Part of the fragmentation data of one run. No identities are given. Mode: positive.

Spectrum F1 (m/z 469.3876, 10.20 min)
95.0371 (12)
115.1161 (13)
123.1355 (12)
135.0454 (13)
151.1167 (13)
177.0788 (12)
191.0236 (12)
205.1580 (11)
206.0073 (12)
207.1759 (14)
210.1996 (15)
214.1663 (12)
223.0564 (13)
352.0743 (14)
409.9385 (13)
466.5443 (25)
467.2358 (28)
469.3873 (100)

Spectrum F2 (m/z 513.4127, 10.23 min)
91.0608 (3)
161.1397 (3)
162.9083 (3)
184.7978 (3)
256.9655 (3)
271.1214 (3)
272.2616 (3)
277.0779 (3)
277.1475 (3)
287.0630 (3)
288.0371 (3)
326.2128 (3)
346.0175 (3)
371.1532 (4)
393.1857 (3)
426.7908 (3)
511.3655 (5)
513.4127 (100)

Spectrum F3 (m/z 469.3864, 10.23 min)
93.0777 (6)
107.0952 (5)
111.0747 (5)
133.1059 (6)
141.0330 (5)
183.1074 (6)
188.0818 (6)
215.1450 (6)
221.1931 (5)
227.1063 (5)
235.0683 (6)
255.2064 (6)
298.3464 (5)
310.2008 (5)
311.1643 (6)
349.8290 (6)
426.3187 (5)
469.3850 (100)

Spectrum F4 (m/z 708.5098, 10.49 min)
95.0913 (9)
113.0630 (8)
177.0125 (7)
371.1653 (8)
421.2343 (9)
495.2618 (50)
496.2651 (36)
551.3277 (80)
552.3307 (48)
553.3296 (15)
607.3881 (77)
608.3940 (46)
609.3971 (22)
647.4730 (9)
663.4519 (100)
664.4561 (43)
665.4534 (11)
666.4664 (7)

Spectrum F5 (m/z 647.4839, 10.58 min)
131.0766 (13)
179.1375 (14)
189.1328 (12)
194.1158 (18)
211.1055 (12)
224.0342 (12)
298.1917 (14)
313.2751 (23)
335.2109 (12)
335.2900 (20)
336.2224 (14)
343.2202 (15)
418.3649 (13)
452.3902 (16)
482.3651 (14)
538.2641 (17)
645.5228 (18)
647.4873 (100)

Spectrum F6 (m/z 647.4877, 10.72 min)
80.9527 (14)
98.1116 (14)
129.0591 (15)
226.0801 (13)
286.9183 (13)
315.1946 (15)
329.1996 (15)
378.8185 (13)
387.2214 (14)
439.3122 (13)
439.4413 (14)
513.3290 (13)
561.4294 (14)
581.3378 (13)
591.3495 (14)
645.4852 (19)
645.5551 (20)
647.4858 (100)

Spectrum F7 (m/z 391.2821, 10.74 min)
62.9453 (17)
105.0848 (11)
106.0692 (11)
108.1448 (12)
125.0954 (14)
134.0995 (100)
148.1142 (11)
149.0285 (21)
151.9758 (12)
153.0682 (11)
177.1320 (13)
253.2858 (11)
271.1313 (12)
285.3111 (12)
295.2303 (13)
323.2604 (43)
335.1374 (12)
389.3148 (15)

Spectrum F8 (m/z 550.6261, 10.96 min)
87.0508 (13)
133.0939 (11)
155.1013 (11)
190.9058 (11)
192.0280 (12)
233.1250 (12)
235.1324 (12)
239.0839 (12)
249.0393 (14)
269.1385 (13)
282.1436 (11)
315.0794 (15)
339.1779 (15)
365.1666 (12)
367.3426 (11)
386.1621 (12)
547.5499 (12)
550.6248 (100)

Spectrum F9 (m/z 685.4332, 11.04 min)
87.0486 (11)
149.0585 (11)
183.0691 (11)
223.9978 (11)
261.1728 (14)
264.8920 (12)
291.2091 (13)
291.3041 (12)
343.2286 (19)
364.1932 (11)
372.2223 (11)
413.3047 (12)
510.3138 (11)
543.3519 (13)
683.4263 (18)
683.4917 (12)
683.5955 (11)
685.4315 (100)

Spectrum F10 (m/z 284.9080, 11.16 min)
80.9540 (77)
109.0680 (65)
109.1095 (55)
120.9894 (59)
123.0820 (53)
135.9726 (70)
142.1653 (76)
148.9855 (54)
150.8107 (56)
160.0934 (66)
175.1103 (56)
185.1239 (54)
187.1470 (65)
215.1876 (52)
239.1102 (62)
240.1102 (53)
240.2303 (100)
244.1183 (67)

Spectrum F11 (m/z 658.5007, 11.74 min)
134.0261 (13)
151.1922 (13)
210.0523 (14)
225.0887 (14)
228.2125 (14)
273.1177 (15)
298.1844 (15)
322.1128 (15)
329.1650 (14)
381.1346 (15)
419.2672 (14)
474.3041 (13)
540.8442 (13)
569.2452 (13)
655.4855 (22)
656.4935 (14)
656.6348 (13)
658.4966 (100)

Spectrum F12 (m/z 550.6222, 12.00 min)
80.9573 (11)
120.9912 (11)
148.9898 (16)
167.0376 (13)
177.0774 (13)
184.9772 (13)
217.0804 (13)
221.0079 (13)
244.1208 (11)
252.8723 (14)
337.8508 (12)
389.2505 (11)
397.7518 (12)
406.2808 (11)
499.5776 (13)
501.4409 (13)
548.3471 (11)
550.6253 (100)

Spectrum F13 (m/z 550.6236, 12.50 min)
107.9721 (24)
125.0969 (13)
163.0774 (12)
173.0567 (13)
216.0690 (13)
222.0411 (13)
231.9807 (15)
251.1313 (13)
255.0779 (13)
302.0988 (15)
344.1433 (13)
350.2622 (13)
358.1545 (13)
385.1682 (13)
417.2372 (14)
431.9536 (18)
504.4741 (13)
550.6244 (100)

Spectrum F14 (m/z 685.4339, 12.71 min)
108.0907 (16)
125.0195 (17)
190.0547 (15)
203.1383 (15)
251.2014 (14)
259.9623 (14)
282.1394 (16)
343.0206 (16)
380.9365 (16)
407.9077 (16)
435.9757 (14)
457.9830 (15)
542.3521 (14)
549.2624 (14)
649.3628 (14)
683.4485 (19)
683.5300 (15)
685.4352 (100)

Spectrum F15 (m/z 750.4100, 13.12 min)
107.9690 (12)
153.0187 (15)
158.0934 (12)
213.0071 (12)
234.8912 (13)
382.8327 (12)
449.1233 (12)
487.1615 (13)
612.2529 (12)
633.5305 (12)
667.4500 (12)
687.5141 (12)
709.3818 (100)
710.3821 (71)
710.4841 (15)
711.3777 (60)
711.4639 (16)
713.3965 (16)

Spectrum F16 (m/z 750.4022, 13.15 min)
123.1193 (8)
216.9248 (11)
217.0047 (7)
226.9489 (15)
265.1499 (9)
321.2391 (9)
323.1158 (9)
344.9250 (7)
423.1489 (8)
477.3325 (9)
527.3312 (8)
709.3750 (100)
709.5856 (7)
710.3788 (66)
711.3773 (58)
712.3746 (26)
713.3934 (11)
748.5054 (9)

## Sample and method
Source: Mus musculus
Acquired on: maXis
Method: extraction ethanol-water (9:1); C18 positive ESI
Sex: female
Genotype: specific pathogen free
Extract: ethanol-water (9:1)
Health: healthy
Dataset: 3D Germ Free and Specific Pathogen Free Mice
